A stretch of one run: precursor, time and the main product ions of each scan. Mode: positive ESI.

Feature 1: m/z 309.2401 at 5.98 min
97.1083=5
171.1348=5
182.2316=8
184.0740=12
213.1122=7
233.2298=11
240.0964=7
251.2377=13
268.1033=5
269.2500=19
291.2478=7
295.1705=6
307.1537=7
309.2399=100

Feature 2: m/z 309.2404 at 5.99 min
85.0335=7
109.0957=8
133.0627=11
148.0831=7
151.1301=10
171.0361=7
181.1986=8
184.0766=15
227.0425=7
233.2274=7
251.2447=12
262.9194=7
269.2538=16
309.2401=100

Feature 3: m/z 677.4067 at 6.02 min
117.0924=9
263.9684=8
337.0598=11
337.1089=36
338.1246=14
343.2293=9
365.1385=100
365.7473=8
407.2998=9
516.1985=8
536.5097=13
538.5379=14
632.4029=8
677.4039=73

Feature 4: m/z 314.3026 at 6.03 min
105.0350=9
109.0621=3
141.0762=2
149.0602=100
150.0647=6
168.0375=2
173.0868=3
263.2392=3
263.2743=3
280.2411=3
294.0267=3
295.2333=4
296.2960=4
298.3130=11

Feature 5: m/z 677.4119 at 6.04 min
103.0510=7
145.0864=8
168.0775=8
215.0260=7
314.9542=9
337.1079=41
365.1382=100
366.1401=19
454.2969=8
482.0055=7
538.5133=7
631.3854=8
631.4213=15
677.4063=58

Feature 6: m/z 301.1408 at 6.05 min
82.0521=9
137.1301=7
139.1093=8
147.1209=12
169.9578=8
183.1397=8
192.0048=7
197.1196=7
208.1765=8
230.0968=9
270.2761=15
282.2957=13
283.2787=16
301.1447=100

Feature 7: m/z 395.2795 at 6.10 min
97.1041=5
118.9192=4
119.0472=6
136.0755=20
147.0445=4
182.0824=9
183.0831=7
189.0065=4
230.1153=4
275.1097=4
337.1052=6
393.2065=6
393.3963=4
395.2793=100

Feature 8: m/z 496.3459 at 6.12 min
86.0971=2
104.1080=20
125.0011=4
184.0761=50
185.0794=3
258.1123=1
313.2787=2
478.3331=4
479.3382=1
496.3457=100

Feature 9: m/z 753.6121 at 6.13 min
135.1181=4
149.1343=9
163.1512=7
177.1670=7
195.1411=7
209.1553=5
223.1706=4
249.1884=4
263.2017=4
323.2775=7
341.2878=11
359.2987=100
360.3008=29
361.3002=5

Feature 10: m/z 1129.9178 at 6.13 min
149.1346=6
163.1498=12
223.1731=6
245.2299=6
323.2805=10
341.2873=14
342.2901=7
359.2992=100
360.3012=32
735.5935=8
736.5972=7
753.6126=44
754.6175=19
755.6198=6

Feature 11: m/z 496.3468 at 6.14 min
86.0979=2
104.1083=21
105.1120=1
125.0009=5
184.0756=52
185.0780=4
258.1110=1
313.2769=2
478.3346=4
479.3354=1
496.3463=100

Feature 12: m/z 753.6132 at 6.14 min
121.1000=5
135.1177=4
149.1342=6
163.1485=8
177.1660=9
191.1796=8
195.1392=9
203.1795=6
205.1623=6
217.1969=5
249.1914=7
341.2863=11
359.2979=100
360.3017=24

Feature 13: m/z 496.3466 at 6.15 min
86.0974=2
104.1081=18
105.1107=2
125.0011=4
184.0757=49
185.0791=3
258.1120=1
313.2789=2
478.3369=4
496.3466=100

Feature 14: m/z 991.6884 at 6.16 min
104.1092=28
184.0778=78
327.6857=11
335.1855=8
377.0901=8
459.2607=25
478.3360=9
496.3436=100
497.3551=35
498.3562=16
517.8970=9
518.3218=26
989.5797=9
991.6855=54

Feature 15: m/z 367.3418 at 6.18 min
121.1071=4
147.1131=5
161.1370=4
162.9438=5
173.8132=5
177.0547=4
203.1847=4
269.2385=4
275.1535=9
365.1377=100
365.2023=4
365.2803=12
365.3349=4
367.3416=12

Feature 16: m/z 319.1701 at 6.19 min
97.0996=14
120.9166=12
123.1099=16
135.1181=13
139.1123=17
141.0009=11
149.0663=13
159.0077=11
239.2460=14
256.9772=12
257.1361=13
305.2302=12
314.0675=11
319.1717=100

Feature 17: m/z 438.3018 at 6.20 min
107.0766=9
186.1935=7
264.2810=9
266.2889=37
299.2568=17
300.2631=7
315.2009=10
371.1920=9
376.6604=7
379.2176=7
420.2867=9
422.2733=7
436.2833=12
438.3038=100

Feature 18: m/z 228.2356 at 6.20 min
88.0750=12
102.0907=5
105.0299=4
116.1071=5
143.0512=6
148.0895=7
150.0629=6
188.9249=4
197.0181=4
198.0202=7
201.0881=5
215.0369=6
224.0671=7
228.2366=100

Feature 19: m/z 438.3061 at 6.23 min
97.0670=4
142.0254=7
155.0213=6
169.0467=4
266.2872=23
267.2930=15
284.2970=18
299.2600=10
300.2699=5
339.0476=5
364.2665=9
420.2869=9
436.2897=6
438.3041=100

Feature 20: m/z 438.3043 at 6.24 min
125.0998=7
135.0308=4
155.0146=4
266.2887=39
267.2928=14
284.2973=13
299.2629=5
364.2515=8
380.3306=4
395.1588=5
395.2679=7
420.3012=8
421.3709=5
438.3046=100

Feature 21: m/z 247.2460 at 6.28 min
79.0578=7
93.0682=13
107.0690=8
107.0874=9
109.1054=17
119.0872=7
122.1097=9
124.0873=46
135.1219=17
149.1365=13
151.1471=7
163.1508=11
165.0530=10
247.2460=100

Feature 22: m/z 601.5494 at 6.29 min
135.1189=3
139.1137=3
149.1350=3
153.1297=3
163.1504=3
181.1616=2
185.1560=2
213.1880=2
247.2458=10
265.2565=23
266.2599=5
283.2672=100
284.2708=20
285.2746=2

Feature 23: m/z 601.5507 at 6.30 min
121.1030=3
135.1192=5
139.1142=4
149.1351=4
153.1300=4
163.1511=3
167.1458=4
199.1729=3
213.1883=3
247.2464=14
265.2571=29
266.2602=6
283.2681=100
284.2714=27

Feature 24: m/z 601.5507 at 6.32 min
135.1191=5
139.1139=4
149.1351=5
153.1298=4
163.1510=4
167.1457=4
185.1570=4
199.1724=4
213.1885=4
247.2462=15
265.2568=37
266.2603=7
283.2680=100
284.2714=38

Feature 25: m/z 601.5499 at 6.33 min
135.1190=3
139.1140=2
149.1349=3
153.1297=3
157.1248=2
185.1561=2
199.1724=2
213.1886=2
247.2460=9
265.2567=22
266.2605=5
283.2677=100
284.2710=23
285.2747=2

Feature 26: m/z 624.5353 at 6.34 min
323.2607=100
324.2637=19
325.2665=2
622.0386=11

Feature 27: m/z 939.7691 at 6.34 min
321.2163=9
339.2261=40
340.2292=8
345.2432=38
357.2369=44
358.2418=8
375.2472=18
376.2495=4
639.4972=100
640.4996=39
641.5016=9
645.5118=4

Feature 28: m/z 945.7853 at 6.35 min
339.2244=3
345.2423=100
346.2462=19
357.2376=2
358.2383=2
639.4971=3
640.4986=5
641.5037=7
643.4938=3
645.5144=27
646.5172=11

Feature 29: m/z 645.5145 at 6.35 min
337.1123=3
345.2433=100
346.2434=20
346.2794=11

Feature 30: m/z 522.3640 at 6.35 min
86.0969=3
104.1089=25
125.0001=5
184.0766=67
185.0797=6
258.1157=5
339.2256=3
339.2900=5
460.2490=2
504.3492=3
519.3419=4
519.3813=2
520.3483=4
522.3621=100

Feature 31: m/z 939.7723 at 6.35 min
321.2152=10
339.2259=44
340.2296=8
345.2431=27
357.2350=48
358.2408=9
359.2398=2
375.2484=20
376.2482=4
639.4962=100
640.4997=38
641.5037=9

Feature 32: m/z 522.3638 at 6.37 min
86.0979=9
104.1083=25
105.1097=3
125.0005=8
135.1228=2
146.0240=2
184.0752=74
185.0807=4
258.1104=2
339.2961=3
504.3522=3
519.3711=2
520.3353=5
522.3616=100

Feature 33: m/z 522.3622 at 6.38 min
86.0972=5
104.1087=31
105.1117=2
125.0018=14
184.0754=84
185.0808=7
186.0811=3
195.1637=2
339.2932=4
504.3520=5
504.3832=3
519.3303=3
520.3394=2
522.3634=100

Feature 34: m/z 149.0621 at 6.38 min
80.0236=5
105.0345=37
116.9199=8
133.0661=8
147.0773=6
149.0603=100

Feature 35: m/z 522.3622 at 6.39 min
86.0958=2
104.1083=30
105.1104=4
125.0017=12
184.0762=92
185.0819=9
337.1004=2
339.2969=6
504.3505=6
505.3480=3
519.3260=3
519.4639=2
520.3607=2
522.3636=100

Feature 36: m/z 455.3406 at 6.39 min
115.0392=9
149.0277=3
175.9829=3
178.9962=4
282.2857=8
285.2601=5
313.2770=44
314.2816=12
315.2982=6
375.2519=7
393.2414=6
436.2905=7
437.2956=4
455.3408=100

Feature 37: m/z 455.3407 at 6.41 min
113.0610=5
204.1915=7
216.0651=9
239.2429=8
282.2820=6
283.2828=6
290.0851=6
313.2738=53
314.2860=14
357.2397=5
393.2481=6
436.2939=19
437.3448=9
455.3361=100

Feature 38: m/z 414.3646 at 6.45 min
86.0982=19
87.1010=7
132.1032=69
133.1085=4
141.1313=3
148.0162=4
224.0633=4
247.2460=4
265.2614=4
350.3551=5
355.2325=4
378.3410=3
396.3513=100
397.3558=22

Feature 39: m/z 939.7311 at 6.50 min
321.2416=2
337.2092=2
343.1652=3
343.2279=100
344.2283=22
345.2308=5
355.2220=11
373.2289=4
635.4680=9
636.4733=6
637.4686=6
641.4175=3
641.4858=34
642.4915=10

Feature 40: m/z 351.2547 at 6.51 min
85.1005=6
109.1032=5
152.1009=5
155.0421=6
167.0537=6
181.0381=5
184.0719=6
230.1385=5
237.1196=6
331.2413=6
333.2291=12
333.3021=8
349.2492=14
351.2537=100

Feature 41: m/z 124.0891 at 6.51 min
84.0481=3
124.0887=100

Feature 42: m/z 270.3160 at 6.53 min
85.1024=19
95.0872=15
190.8544=7
212.0358=7
229.1472=6
230.1554=5
248.9989=7
251.2133=9
253.2238=5
261.1204=10
270.3196=100

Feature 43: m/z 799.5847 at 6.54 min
178.0464=9
247.1743=18
273.1735=9
298.9508=9
355.2645=100
356.2671=34
454.9838=9
502.2961=9
504.3185=11
647.8612=10
745.5363=17
764.5558=11
781.6049=10
799.5912=13

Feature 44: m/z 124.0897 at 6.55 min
82.0644=3
83.0629=1
124.0880=100

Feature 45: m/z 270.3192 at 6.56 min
85.1003=9
131.0791=7
152.9755=7
157.1254=7
247.1538=8
254.1095=8
270.3182=100

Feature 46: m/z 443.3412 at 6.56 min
91.0539=4
109.1031=5
123.0459=4
136.0779=9
137.0526=4
148.0869=4
182.0854=7
191.1673=4
264.2786=4
283.9772=6
301.1706=5
440.2861=4
441.3719=5
443.3424=100

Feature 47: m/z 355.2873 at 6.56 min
109.1017=5
112.9268=6
139.1488=5
167.1127=5
217.1412=6
229.1996=7
235.1385=6
244.1465=6
297.1738=6
300.1445=5
331.3063=8
348.6979=5
349.3217=6
355.2893=100

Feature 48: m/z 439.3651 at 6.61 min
95.0854=31
140.0616=30
198.0562=28
205.1664=29
219.1877=31
239.1561=30
266.2888=100
267.2964=32
269.2328=29
299.2631=58
364.2692=36
420.2901=32
421.3466=34
439.3689=58

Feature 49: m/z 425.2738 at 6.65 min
85.0271=24
126.0326=18
190.0416=9
227.1268=9
237.0605=12
247.2107=12
248.1419=44
249.0695=10
251.0667=11
337.2061=9
393.2834=10
423.3124=10
423.4348=9
425.2739=100

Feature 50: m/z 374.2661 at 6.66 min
93.0647=23
95.0870=51
123.1186=29
134.0468=39
161.1354=20
163.1271=52
237.2224=21
256.9916=25
263.2397=100
264.2446=30
338.9773=20
356.2382=20
357.2730=20
374.2614=52

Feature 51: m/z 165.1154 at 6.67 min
83.0683=30
84.9627=13
90.9467=16
107.0425=17
124.0901=100
125.0793=34
126.0761=21
148.0879=20
149.0733=14
163.1499=17
165.1137=64

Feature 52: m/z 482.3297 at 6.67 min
104.1089=41
161.1341=21
184.0754=28
283.1813=24
310.3170=19
337.1105=43
339.2977=28
340.2946=15
341.2643=17
341.3087=100
342.3172=21
377.2752=15
462.3005=17
480.3267=16

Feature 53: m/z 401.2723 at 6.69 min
105.0346=2
116.0778=3
151.1467=2
169.7981=3
191.1781=3
197.0799=3
215.0157=3
304.1419=3
341.1703=3
393.2255=3
399.2364=8
399.3138=100
399.3805=3
401.2739=75

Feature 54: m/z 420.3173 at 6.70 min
119.0481=5
123.0437=4
136.0774=63
137.0810=10
165.0574=25
166.0588=5
175.1017=3
182.0830=100
183.0872=15
193.0925=3
229.0740=3
239.1527=9
374.3092=5
420.3166=26

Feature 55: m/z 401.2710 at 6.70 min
97.1045=3
101.0795=3
136.1215=2
149.0665=3
168.9858=3
215.0198=5
217.2083=2
294.2894=4
358.2183=3
387.2876=3
399.1811=4
399.2299=4
399.3121=100
401.2694=32

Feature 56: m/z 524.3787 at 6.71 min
104.1033=5
128.1121=3
142.0350=3
168.0388=4
184.0764=100
185.0784=6
327.2031=16
337.2046=3
342.2896=3
355.2313=3
433.2424=4
506.3688=5
522.3604=14
524.3726=22

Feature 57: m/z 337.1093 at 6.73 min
81.0713=2
109.1026=1
123.1236=1
137.1331=1
149.1353=1
151.1094=1
161.1348=1
163.1477=1
166.0736=1
263.2474=1
319.2445=1
319.3181=1
335.2177=1
337.1090=100

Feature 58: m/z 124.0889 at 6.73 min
79.0555=3
82.0755=2
83.0482=1
83.0626=2
107.0643=4
124.0885=100

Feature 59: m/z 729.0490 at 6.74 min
337.2090=4
374.2655=12
374.7674=4
377.2724=100
378.2746=15
551.4002=3
551.9113=2

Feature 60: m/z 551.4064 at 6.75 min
197.1208=13
218.1369=5
263.2446=5
323.6695=5
337.1008=5
337.2151=14
338.2150=13
374.2647=100
374.7688=27
375.2699=23
376.2612=11
377.2693=7
394.7854=10
551.4065=12

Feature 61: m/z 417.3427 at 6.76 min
98.1023=13
119.0911=11
136.0758=24
147.1146=13
169.1302=12
177.1141=14
182.0827=46
219.1428=11
339.2785=25
340.2828=13
399.2345=13
399.3302=100
400.3484=24
414.7305=13

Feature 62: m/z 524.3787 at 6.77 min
86.0976=4
124.9998=5
184.0760=100
185.0824=6
377.2758=3
522.3672=6
524.3776=41

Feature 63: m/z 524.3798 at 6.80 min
104.1087=3
125.0017=4
168.0393=3
184.0760=100
185.0792=7
273.1846=24
274.1868=5
522.3605=4
524.3792=41

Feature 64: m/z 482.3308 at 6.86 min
104.1090=6
145.1052=4
213.0468=4
310.3151=18
337.1086=9
339.2969=8
341.3086=100
342.3105=30
421.2828=5
422.2761=8
439.3036=5
464.3275=13
465.3135=7
482.3279=50

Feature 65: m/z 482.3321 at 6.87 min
95.0913=6
177.1159=5
198.0602=6
310.3097=7
311.3164=7
337.1105=12
339.2953=8
341.3084=100
342.3142=20
343.3206=7
421.2715=12
464.3276=20
465.3317=9
482.3328=39

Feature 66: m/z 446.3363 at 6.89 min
95.0887=14
119.0516=20
123.0470=9
136.0774=100
145.0974=9
165.0562=34
182.0836=87
183.0926=17
400.3183=8
404.2080=9
428.3233=9
443.3416=9
444.3349=13
446.3380=29

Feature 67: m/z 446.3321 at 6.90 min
95.0835=7
119.0516=9
123.0449=7
135.1184=6
136.0772=63
137.0809=6
165.0578=25
165.1615=6
166.0611=7
182.0846=100
183.0888=13
400.3330=8
444.3582=8
446.3297=39

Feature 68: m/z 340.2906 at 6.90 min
76.0380=12
86.0947=6
105.0361=10
109.0989=4
120.0824=4
132.1039=12
135.1205=6
163.0774=9
247.2552=4
265.2589=5
295.1981=4
324.2942=4
337.1109=5
338.1130=100

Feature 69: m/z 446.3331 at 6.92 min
83.0880=4
98.0598=3
119.0486=7
136.0775=49
137.0811=7
165.0572=41
166.0350=3
175.0267=3
182.0842=100
183.0870=9
369.2444=4
400.3164=4
443.3438=4
446.3351=12

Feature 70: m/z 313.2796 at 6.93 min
105.0337=14
107.0856=6
149.0621=100
150.0629=10
153.1323=7
163.1533=10
167.0807=6
177.1659=8
227.1974=6
275.2705=10
276.2870=7
293.2895=8
294.2971=5
313.2781=32

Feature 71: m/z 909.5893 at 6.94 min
87.0486=7
132.9906=7
204.1347=7
337.1014=9
436.2864=7
487.1204=7
526.2833=12
730.2252=7
863.5822=10
864.5807=12
905.6366=9
905.6981=13
906.6940=10
909.5889=100

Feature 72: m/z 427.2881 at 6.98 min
155.1109=8
161.0803=9
229.0452=7
253.9269=7
291.1469=8
299.2019=9
311.1831=8
313.2695=11
323.2775=8
411.3379=11
425.1601=7
425.2206=15
425.2930=16
427.2902=100

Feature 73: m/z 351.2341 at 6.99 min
82.0734=3
131.0667=3
145.1065=4
161.0691=3
212.0478=3
217.0863=4
241.0484=3
253.1133=3
286.2013=3
331.2283=4
333.3011=3
349.1928=4
349.3336=7
351.2355=100

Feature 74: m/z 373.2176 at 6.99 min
132.0886=6
135.1180=5
148.0686=6
149.0667=5
153.0887=5
194.1187=7
201.1283=12
215.1485=6
237.2202=5
240.0990=5
316.1752=6
371.1947=10
371.2450=8
373.2153=100

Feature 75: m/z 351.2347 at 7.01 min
169.0884=5
188.1045=5
231.1476=9
259.1334=5
264.1286=5
287.2159=4
313.1206=5
313.2058=6
317.1489=4
329.2548=4
331.2195=9
331.2972=4
331.8742=5
351.2340=100

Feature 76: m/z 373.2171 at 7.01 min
85.1021=9
121.0655=6
149.0623=12
151.1502=10
164.0847=6
248.1763=8
258.9447=6
326.3282=6
330.2545=6
342.6844=6
345.1732=6
350.2722=7
350.7076=9
373.2160=100

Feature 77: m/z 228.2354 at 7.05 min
83.0841=4
84.0821=12
105.0350=5
111.1213=6
138.9663=6
161.0766=7
188.0989=5
188.1273=5
189.1082=4
203.1234=5
211.0639=4
215.0259=5
221.1651=6
228.2362=100

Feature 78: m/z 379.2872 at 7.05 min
118.0851=18
166.0844=6
169.0920=7
180.1772=6
186.8041=7
195.1216=6
204.1158=6
271.1215=8
331.1029=10
332.2988=8
334.3286=10
335.3241=8
377.2707=9
379.2891=100

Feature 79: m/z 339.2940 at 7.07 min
337.1095=100
339.2928=13

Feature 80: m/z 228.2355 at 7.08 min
82.9483=4
83.0886=8
84.0821=6
90.9755=4
117.9367=3
141.0501=3
146.0735=4
150.0602=3
158.9985=4
166.9945=3
193.1274=6
228.2361=100

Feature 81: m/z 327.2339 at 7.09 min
81.0694=7
111.1203=7
131.0892=8
135.0840=17
169.1522=8
173.1378=7
182.0922=7
187.1536=10
209.1458=7
230.0825=7
245.1640=7
325.2390=7
325.2813=9
327.2367=100

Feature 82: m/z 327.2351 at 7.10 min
90.0555=8
133.1056=9
165.1096=7
185.1318=7
197.0835=12
204.0649=10
207.1773=8
237.1196=10
239.7848=7
291.1529=9
310.3148=8
311.3108=8
325.2719=22
327.2324=100

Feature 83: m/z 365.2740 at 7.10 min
133.0840=10
151.1002=6
179.0968=5
187.1100=6
209.1593=6
223.0940=6
226.0448=5
248.7807=5
344.1742=5
347.3141=9
349.2162=6
363.1490=5
363.1740=6
365.2732=100

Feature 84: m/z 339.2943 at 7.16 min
83.0873=2
97.1031=2
109.1024=4
135.1202=2
265.2561=2
292.2677=2
337.1096=100
337.2083=2
339.2954=39

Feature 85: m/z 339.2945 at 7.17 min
135.1204=2
337.1093=100
339.2906=15

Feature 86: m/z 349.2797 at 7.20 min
85.0989=4
123.0798=9
131.0879=4
149.0642=4
176.1628=5
179.1481=7
182.0912=4
193.1258=5
195.1012=4
207.1885=6
236.0887=4
289.2525=4
293.2190=10
349.2778=100

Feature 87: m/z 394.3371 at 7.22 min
86.0966=42
87.0975=8
109.0692=5
132.1042=100
270.1501=7
325.2151=5
326.0812=5
326.9597=6
337.1632=6
348.3302=10
377.3327=10
378.3347=7
392.1949=5
394.3376=23

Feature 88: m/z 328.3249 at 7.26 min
85.0610=6
98.1068=7
111.0813=8
113.0970=7
149.0585=7
171.1317=7
197.0757=7
243.1149=6
270.2870=9
310.3239=10
311.2797=7
326.1619=9
326.2222=12
328.3282=100

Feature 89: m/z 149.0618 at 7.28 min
80.9474=6
87.0197=10
91.0507=11
105.0315=38
106.0322=5
123.0658=9
149.0626=100

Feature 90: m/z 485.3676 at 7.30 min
83.0654=3
109.1050=3
310.3171=4
311.3181=6
341.3078=15
342.3199=8
343.3151=3
464.2977=4
464.3436=4
465.3247=7
482.3359=8
483.2307=4
483.3350=6
485.3680=100

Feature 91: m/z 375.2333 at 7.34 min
85.1049=11
105.0725=6
126.1033=12
148.0467=8
163.0735=8
207.0531=7
223.0760=6
295.0959=7
311.1560=7
330.1610=14
333.1055=6
341.2003=7
359.1785=9
375.2316=100

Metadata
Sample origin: Homo sapiens
Acquired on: impact
Material: feces
Time: day 24
Clinical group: healthy
Method: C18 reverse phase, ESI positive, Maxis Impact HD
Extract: ethanol-water (9:1)
Study: Malawi Legume Study
Tags: Stool, metabolomics
Accession: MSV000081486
